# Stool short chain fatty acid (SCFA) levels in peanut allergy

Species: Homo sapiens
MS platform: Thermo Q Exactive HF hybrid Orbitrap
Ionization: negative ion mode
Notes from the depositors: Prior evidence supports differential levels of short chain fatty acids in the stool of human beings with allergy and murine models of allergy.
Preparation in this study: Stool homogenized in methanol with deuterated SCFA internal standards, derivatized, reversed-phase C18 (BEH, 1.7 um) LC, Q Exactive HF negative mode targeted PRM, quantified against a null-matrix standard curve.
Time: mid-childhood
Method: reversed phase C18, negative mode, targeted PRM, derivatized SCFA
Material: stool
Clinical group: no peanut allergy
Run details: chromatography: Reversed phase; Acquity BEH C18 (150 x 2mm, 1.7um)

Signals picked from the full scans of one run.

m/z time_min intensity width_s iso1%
392.9998 10.39 7.2e3 3 -
333.9386 10.39 7.0e3 3 -
235.0977 10.40 3.4e4 3 -
207.0048 10.40 9.8e3 9 -
227.0110 10.40 8.9e3 8 -
242.9895 10.40 8.3e3 6 -
174.9144 10.40 7.2e3 3 -
245.0015 10.40 1.5e4 13 -
322.9775 10.40 1.2e4 9 -
396.9946 10.40 7.9e3 3 -
459.0279 10.40 7.5e3 2 -
374.0146 10.40 7.3e3 3 -
163.9407 10.41 7.6e3 5 -
311.8339 10.41 8.5e3 8 -
327.0281 10.41 7.9e3 2 -
230.9886 10.41 7.6e3 2 -
269.0022 10.41 7.1e3 2 -
311.0135 10.41 3.2e4 27 -
248.9996 10.41 8.6e3 12 -
273.9187 10.42 9.5e3 5 -
459.0480 10.42 9.4e3 5 -
271.0378 10.42 9.3e3 5 -
236.9955 10.42 7.6e3 2 -
205.0868 10.42 7.4e3 2 -
463.0395 10.43 6.5e3 2 -
356.8311 10.43 8.8e3 14 -
230.9889 10.44 8.7e3 4 -
313.1650 10.44 8.4e3 3 -
159.8931 10.44 8.2e3 5 -
196.9466 10.44 8.0e3 1 -
360.9936 10.44 6.8e3 2 -
296.8907 10.44 1.1e4 25 -
442.8947 10.44 9.5e3 5 -
312.9731 10.45 1.1e4 2 -
377.0448 10.45 1.1e4 28 -
258.9162 10.45 1.0e4 13 -
406.0207 10.45 9.0e3 5 -
267.9091 10.45 8.0e3 3 -
329.0895 10.45 7.9e3 1 -
235.9905 10.46 1.8e4 7 -
342.9838 10.46 9.7e3 4 -
169.0076 10.46 9.3e3 3 -
236.9791 10.46 8.8e3 3 -
279.0265 10.46 7.2e3 2 -
229.8743 10.46 8.7e3 11 -
313.0323 10.46 8.3e3 8 -
270.9815 10.46 7.3e3 2 -
180.9229 10.46 6.7e3 3 -
152.9961 10.47 1.1e4 9 -
162.0189 10.47 9.3e3 8 -
251.0149 10.47 8.1e3 6 -
203.0134 10.47 9.3e3 9 -
361.0139 10.47 8.4e3 7 -
174.9971 10.47 6.9e3 2 -
188.8872 10.47 6.9e3 5 -
262.9948 10.47 1.1e4 4 -
199.8992 10.47 9.3e3 8 -
463.0031 10.47 9.1e3 7 -
477.0183 10.47 8.6e3 7 -
224.9957 10.47 7.8e3 3 -
245.0047 10.48 8.9e3 10 -
287.0165 10.48 8.2e3 2 -
228.9029 10.48 9.0e3 8 -
449.0437 10.48 8.8e3 8 -
360.9935 10.48 7.9e3 2 -
459.0281 10.48 7.8e3 1 -
242.8748 10.48 7.2e3 4 -
327.9743 10.48 7.2e3 3 -
186.9983 10.48 7.1e3 3 -
212.9976 10.49 1.1e4 6 -
392.9998 10.49 9.8e3 5 -
441.0572 10.49 7.6e3 4 -
281.0420 10.49 7.5e3 1 -
211.0185 10.50 9.6e3 12 -
187.0183 10.50 8.2e3 2 -
174.9975 10.50 9.9e3 3 -
368.8901 10.50 9.9e3 26 -
232.9351 10.50 9.2e3 2 -
359.0339 10.50 8.3e3 2 -
159.9811 10.50 7.8e3 2 -
235.8609 10.50 1.8e4 4 -
344.0071 10.50 1.0e4 11 -
187.9414 10.50 7.5e3 2 -
327.0086 10.51 1.3e4 12 -
234.9343 10.51 8.2e3 10 -
381.0360 10.51 8.0e3 3 -
174.9142 10.51 7.3e3 3 -
289.1062 10.51 1.3e4 4 -
396.8917 10.51 1.1e4 22 -
212.9977 10.51 9.6e3 3 -
273.9187 10.51 8.2e3 2 -
402.9854 10.51 7.8e3 4 -
254.9899 10.52 9.4e3 7 -
193.9263 10.52 8.7e3 8 -
242.9896 10.52 7.5e3 3 -
343.8676 10.52 9.9e3 5 -
264.9348 10.52 9.9e3 11 -
291.0275 10.52 9.3e3 23 -
248.9963 10.52 9.1e3 6 -
409.0309 10.52 9.0e3 24 -
